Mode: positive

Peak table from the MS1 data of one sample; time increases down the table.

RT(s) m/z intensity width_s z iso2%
999 629.523 3.1e1 6 - -
999 129.989 3.1e1 20 - -
999 429.222 3.1e1 6 - -
999 572.468 2.7e1 5 - -
999 542.531 2.5e1 8 - -
1000 265.961 4.9e1 4 - -
1000 577.500 3.5e1 5 - -
1000 103.966 1.8e1 9 - -
1000 736.635 1.7e1 3 - -
1000 606.540 7.2e1 7 - -
1000 592.538 7.1e1 5 - -
1000 576.511 5.2e1 5 - -
1000 607.548 5.0e1 25 - -
1000 215.121 3.0e1 8 - -
1000 520.220 2.1e1 4 - -
1000 507.434 2.0e1 4 - -
1000 509.439 1.8e1 3 - -
1000 443.300 1.7e1 4 - -
1001 632.556 6.2e1 7 - -
1001 784.519 4.7e1 2 - -
1001 714.619 2.5e1 3 - -
1001 355.252 1.6e1 5 - -
1001 564.501 5.9e1 2 1 -
1001 609.565 3.9e1 8 - -
1001 603.520 3.6e1 5 - -
1001 589.513 3.4e1 5 - -
1001 534.462 3.4e1 3 - -
1001 706.666 2.9e1 2 - -
1001 514.493 2.1e1 3 - -
1002 600.508 4.1e1 5 - -
1002 622.570 7.0e1 9 - -
1002 650.598 5.6e1 4 1 -
1002 614.514 4.3e1 6 - -
1002 630.562 4.0e1 3 - -
1002 170.095 1.8e1 4 - -
1003 588.500 3.9e1 3 - -
1003 579.518 3.9e1 4 - -
1003 686.597 3.7e1 4 - -
1003 661.585 3.2e1 8 - -
1003 587.478 3.1e1 4 - -
1003 182.191 2.7e1 12 - -
1003 694.651 2.5e1 6 - -
1003 704.643 3.6e1 5 - -
1003 304.958 2.3e1 4 - -
1004 621.568 4.5e1 4 - -
1004 560.479 3.5e1 9 - -
1004 645.551 3.0e1 6 - -
1004 855.140 2.1e1 4 1 -
1004 518.435 1.8e1 3 - -
1004 523.468 1.7e1 5 - -
1004 515.319 1.6e1 7 - -
1004 566.524 8.1e1 10 - -
1004 578.519 7.9e1 8 - -
1004 634.571 7.5e1 3 - -
1004 592.531 7.3e1 7 - -
1004 144.987 5.3e1 5 - -
1004 610.566 4.8e1 4 - -
1004 658.564 4.7e1 3 1 -
1004 609.558 4.0e1 5 - -
1004 677.613 3.2e1 5 - -
1004 637.597 2.9e1 3 - -
1004 549.476 2.8e1 4 - -
1004 598.590 2.8e1 6 - -
1004 338.326 2.8e1 8 - -
1004 569.544 2.7e1 3 - -
1004 532.438 2.1e1 4 - -
1004 507.427 2.1e1 3 - -
1004 102.092 1.9e1 4 - -
1005 604.533 7.5e1 21 - -
1005 226.950 5.1e1 7 - -
1005 660.595 5.1e1 6 - -
1005 567.517 4.7e1 9 - -
1005 273.160 4.3e1 7 - -
1005 570.549 3.1e1 4 - -
1005 485.334 1.8e1 5 - -
1005 552.511 5.1e1 5 - -
1005 630.542 5.1e1 11 - -
1005 536.476 4.7e1 6 - -
1005 688.600 4.2e1 8 - -
1005 539.498 3.4e1 4 - -
1005 600.496 3.3e1 5 - -
1005 492.420 1.7e1 5 - -
1006 636.587 5.9e1 13 - -
1006 596.563 5.7e1 10 - -
1006 664.617 5.3e1 8 - -
1006 595.550 4.3e1 5 - -
1006 628.532 4.2e1 8 - -
1006 629.520 3.5e1 8 - -
1006 577.514 3.1e1 4 - -
1006 657.543 2.8e1 6 - -
1006 129.988 2.8e1 3 - -
1006 498.472 2.1e1 6 - -
1006 519.421 1.9e1 8 - -
1006 650.606 6.4e1 5 - -
1006 593.538 5.0e1 5 - -
1006 617.527 3.8e1 16 - -
1006 663.622 3.2e1 6 - -
1006 436.307 1.6e1 4 - -
1007 550.492 6.2e1 14 - -
1007 612.585 2.7e1 3 - -
1007 394.282 2.0e1 5 - -
1007 599.473 2.0e1 5 - -
1007 654.641 1.9e1 3 - -
1007 519.106 8.7e1 4 - -
1007 538.490 6.8e1 22 - -
1007 564.156 5.9e1 5 - -
1007 557.061 4.7e1 5 - -
1007 536.482 4.6e1 4 - -
1007 574.486 4.2e1 5 - -
1007 642.547 3.6e1 4 - -
1007 661.603 3.3e1 5 - -
1007 508.451 3.0e1 6 - -
1007 665.627 2.8e1 5 - -
1007 615.526 2.5e1 5 - -
1007 685.566 1.8e1 6 - -
1008 638.605 5.1e1 12 - -
1008 441.283 4.0e1 5 - -
1008 652.611 4.9e1 6 - -
1008 704.627 3.5e1 5 - -
1008 686.588 3.4e1 7 - -
1008 643.550 2.6e1 4 - -
1008 558.056 2.4e1 5 - -
1008 485.318 1.9e1 4 - -
1009 393.272 6.0e1 3 - -
1009 661.584 3.8e1 3 - -
1009 614.520 3.6e1 4 - -
1009 703.646 2.3e1 5 - -
1009 511.469 2.0e1 9 - -
1009 534.466 4.7e1 4 - -
1009 265.954 4.6e1 11 - -
1009 273.154 4.4e1 7 - -
1009 563.481 3.0e1 7 - -
1009 686.609 2.9e1 4 - -
1010 622.582 6.9e1 12 - -
1010 648.588 6.7e1 10 - -
1010 644.561 5.4e1 4 - -
1010 602.511 4.8e1 8 - -
1010 548.484 4.7e1 6 - -
1010 700.606 2.8e1 6 - -
1010 490.394 1.5e1 5 - -
1010 620.560 8.1e1 25 - -
1010 552.504 6.3e1 5 - -
1010 581.539 4.5e1 15 - -
1010 512.490 4.2e1 5 - -
1010 443.318 1.9e1 4 - -
1011 565.504 3.5e1 5 - -
1011 672.599 3.5e1 6 - -
1011 102.133 3.2e1 37 - -
1011 546.458 3.0e1 5 - -
1011 696.587 2.8e1 3 - -
1011 640.526 2.7e1 5 - -
1011 547.465 2.3e1 3 - -
1011 618.539 7.6e1 6 - -
1011 662.596 6.1e1 3 - -
1011 550.500 5.5e1 7 - -
1011 628.533 4.1e1 3 - -
1011 522.468 3.4e1 6 - -
1011 601.504 3.2e1 7 - -
1011 500.492 1.9e1 4 - -
1011 559.466 1.9e1 6 - -
1012 606.551 8.7e1 3 - -
1012 610.571 5.0e1 3 - -
1012 146.979 1.9e1 5 - -
1012 576.499 6.0e1 4 - -
1012 593.533 5.3e1 7 - -
1012 621.567 4.9e1 7 - -
1012 652.620 4.9e1 4 - -
1012 633.561 3.8e1 5 - -
1012 656.546 3.6e1 6 - -
1012 563.493 3.3e1 6 - -
1012 668.572 3.3e1 5 - -
1012 521.446 2.2e1 7 - -
1012 734.702 1.9e1 5 - -
1013 564.513 6.4e1 6 - -
1013 660.587 5.4e1 10 - -
1013 226.946 5.3e1 12 - -
1013 607.534 4.9e1 5 - -
1013 539.490 3.2e1 3 - -
1013 215.122 2.7e1 7 - -
1013 714.621 2.7e1 3 - -
1013 504.400 1.6e1 4 - -
1013 634.576 7.5e1 7 - -
1013 610.580 5.6e1 10 - -
1013 619.549 4.1e1 5 - -
1013 703.623 3.1e1 6 - -
1014 622.574 8.3e1 8 - -
1014 602.509 4.8e1 3 - -
1014 678.622 4.1e1 6 - -
1014 617.533 4.1e1 3 - -
1014 565.508 4.0e1 5 - -
1014 326.852 1.5e1 4 - -
1014 662.603 6.9e1 7 - -
1014 576.506 5.4e1 7 - -
1014 265.957 5.3e1 5 - -
1014 579.525 5.2e1 9 - -
1014 690.637 3.7e1 4 - -
1014 575.496 3.3e1 3 - -
1014 583.558 3.3e1 4 - -
1014 712.612 2.6e1 5 - -
1014 102.099 1.6e1 6 - -
1015 632.563 9.1e1 17 1 -
1015 578.518 7.3e1 8 - -
1015 596.552 5.9e1 2 - -
1015 595.547 5.7e1 8 - -
1015 548.477 4.4e1 8 - -
1015 577.503 4.1e1 8 - -
1015 642.542 3.8e1 4 - -
1015 129.992 3.4e1 19 - -
1015 561.476 3.0e1 9 - -
1015 691.624 2.5e1 5 - -
1015 362.909 2.0e1 3 - -
1015 513.484 1.7e1 4 - -
1015 537.870 1.6e1 4 - -
1015 401.910 1.5e1 6 - -
1015 147.930 1.5e1 4 - -
1015 606.547 8.4e1 5 - -
1015 538.498 6.2e1 4 - -
1015 526.493 3.8e1 4 - -
1015 589.500 3.4e1 6 - -
1015 732.676 2.0e1 9 - -
1015 497.448 1.5e1 6 - -
1015 124.088 1.5e1 7 - -
1016 566.522 7.1e1 9 - -
1016 650.605 6.8e1 7 1 -
1016 648.594 6.2e1 8 - -
1016 564.506 6.2e1 6 - -
1016 666.627 5.0e1 6 - -
1016 672.581 3.8e1 8 - -
1016 563.487 3.5e1 5 - -
1016 587.489 3.0e1 11 - -
1016 645.566 2.9e1 5 - -
1016 506.440 2.6e1 7 - -
1016 492.428 2.1e1 5 - -
1016 505.405 1.7e1 4 - -
1016 504.425 1.6e1 3 - -
1016 692.647 4.4e1 6 - -
1016 623.585 4.3e1 3 - -
1016 158.966 4.2e1 20 - -
1016 647.579 3.7e1 3 - -
1016 556.550 3.0e1 5 - -
1016 661.589 3.0e1 7 - -
1016 640.533 2.8e1 4 - -
1016 627.510 2.6e1 5 - -
1016 525.481 2.6e1 4 - -
1016 623.455 1.6e1 5 - -
1017 554.520 4.9e1 6 - -
1017 609.563 3.9e1 3 - -
1017 549.483 2.9e1 4 - -
1017 304.964 2.8e1 9 - -
1017 535.446 2.3e1 11 - -
1017 792.526 1.9e1 4 - -
1017 635.577 4.1e1 8 - -
1017 718.655 1.9e1 3 - -
1018 630.550 4.5e1 4 - -
1018 581.544 3.1e1 2 - -
1018 952.508 5.7e1 5 - -
1019 559.456 2.4e1 4 - -
1020 1274.807 8.2e1 4 1 34
1020 342.038 7.7e1 3 - -
1020 376.300 7.4e1 4 - -
1020 342.399 7.2e1 4 - -
1020 284.174 6.9e1 4 - -
1020 392.293 6.6e1 4 - -
1020 282.269 5.5e1 3 - -
1020 390.275 5.4e1 3 - -
1020 193.154 5.1e1 5 - -
1020 975.469 4.8e1 6 - -
1020 431.303 4.7e1 4 - -
1020 175.145 4.6e1 4 - -
1020 212.200 3.0e1 3 - -
1020 391.268 2.6e1 3 - -
1020 184.170 2.5e1 3 - -
1020 173.129 2.3e1 4 - -
1020 254.244 5.4e1 4 - -
1020 249.160 3.8e1 4 - -
1020 198.183 3.3e1 3 - -
1020 655.536 2.4e1 5 - -
1020 622.393 1.5e1 5 - -
1021 679.615 5.7e1 4 - -
1021 792.538 2.7e1 4 - -
1021 211.168 3.6e1 5 - -
1021 567.300 2.2e1 7 - -
1021 248.157 2.1e1 4 - -
1022 1127.378 3.0e1 6 1 -
1022 1067.473 2.9e1 6 - -
1022 557.442 2.4e1 7 - -
1022 593.363 4.1e1 7 - -
1022 146.983 2.7e1 5 - -
1022 523.468 2.4e1 4 - -
1023 650.609 6.7e1 6 - -
1023 413.244 6.3e1 10 - -
1023 789.456 2.9e1 4 - -
1023 545.438 1.8e1 8 - -
1023 703.600 1.7e1 5 - -
1023 596.557 6.9e1 5 - -
1023 607.550 6.0e1 4 - -
1023 1066.459 5.9e1 5 - -
1023 664.624 5.8e1 5 1 85
1023 635.580 5.5e1 4 - -
1023 661.574 4.1e1 4 - -
1023 102.098 2.0e1 6 - -
1023 414.235 1.9e1 4 - -
1023 507.431 1.7e1 3 - -
1024 589.500 4.6e1 3 - -
1024 526.503 3.6e1 4 - -
1024 631.548 3.6e1 6 - -
1024 929.472 3.5e1 4 - -
1024 691.633 2.7e1 5 - -
1024 618.544 8.3e1 6 - -
1024 550.490 7.1e1 3 - -
1024 541.503 3.1e1 8 - -
1024 967.441 2.4e1 5 - -
1024 186.149 1.9e1 5 - -
1025 602.513 7.4e1 4 1 -
1025 674.604 6.8e1 9 - -
1025 413.251 6.5e1 5 - -
1025 688.613 5.7e1 5 - -
1025 581.540 5.2e1 7 - -
1025 915.374 4.7e1 10 - -
1025 702.625 4.2e1 11 - -
1025 553.505 3.8e1 6 - -
1025 573.478 2.8e1 2 - -
1025 897.386 2.0e1 5 - -
1025 646.568 7.4e1 8 - -
1025 704.629 5.5e1 6 - -
1025 565.507 5.2e1 15 - -
1025 526.489 5.1e1 11 - -
1025 368.370 5.0e1 3 - -
1025 273.159 4.8e1 18 - -
1025 629.515 3.9e1 3 - -
1025 542.526 2.7e1 6 - -
1025 867.358 1.8e1 6 - -
1026 592.542 8.4e1 7 - -
1026 595.552 5.8e1 4 - -
1026 644.556 5.4e1 4 - -
1026 706.639 4.8e1 8 - -
1026 661.592 4.0e1 3 - -
1026 689.631 3.0e1 12 - -
1026 556.531 2.8e1 5 - -
1026 197.971 1.5e1 4 - -
1026 762.709 1.5e1 6 - -
1026 743.439 4.4e1 4 - -
1027 548.477 5.1e1 4 - -
1027 633.559 4.8e1 7 - -
1027 716.629 4.4e1 4 - -
1027 600.503 4.1e1 8 - -
1027 695.436 4.0e1 6 - -
1027 102.132 3.7e1 17 - -
1027 659.577 3.5e1 5 - -
1027 754.653 2.7e1 4 - -
1027 562.495 7.1e1 4 - -
1027 718.647 4.9e1 12 - -
1027 583.548 4.1e1 9 - -
1027 724.613 2.1e1 3 - -
1027 758.666 1.8e1 5 - -
1028 624.579 7.4e1 5 - -
1028 420.294 5.3e1 7 - -
1028 601.494 4.6e1 6 - -
1028 510.469 4.1e1 6 1 -
1028 689.109 3.2e1 6 - -
1028 508.457 3.1e1 6 - -
1028 568.534 7.7e1 10 1 -
1028 728.631 3.1e1 5 - -
1028 679.642 3.0e1 5 - -
1028 772.677 2.5e1 8 - -
1028 895.423 2.5e1 4 - -
1029 578.515 8.0e1 3 - -
1029 684.145 6.5e1 4 - -
1029 536.475 6.1e1 13 - -
1029 702.632 5.2e1 3 - -
1029 597.560 4.4e1 5 - -
1029 691.622 3.8e1 5 - -
1029 612.587 3.7e1 6 - -
1029 484.454 2.4e1 3 - -
1029 603.362 1.5e1 6 - -
1029 678.630 7.3e1 14 - -
1029 621.557 6.3e1 7 - -
1029 685.153 5.7e1 4 - -
1029 716.650 4.5e1 4 - -
1029 649.593 3.9e1 6 - -
1029 686.144 3.8e1 8 - -
1029 673.580 3.7e1 3 - -
1029 684.587 3.6e1 7 - -
1029 690.106 2.7e1 4 - -
1030 582.547 8.2e1 8 - -
1030 579.520 5.5e1 12 - -
1030 670.574 4.8e1 10 - -
1030 430.889 4.6e1 7 - -
1030 539.493 4.1e1 14 - -
1030 561.483 4.1e1 5 - -
1030 534.455 4.1e1 6 - -
1030 573.458 3.5e1 5 - -
1030 508.448 3.4e1 9 - -
1030 571.467 2.7e1 7 - -
1030 547.453 2.7e1 8 - -
1030 498.471 2.7e1 6 - -
1030 509.446 2.4e1 5 - -
1030 103.962 1.9e1 7 - -
1030 624.589 8.6e1 10 - -
1030 652.606 7.5e1 6 - -
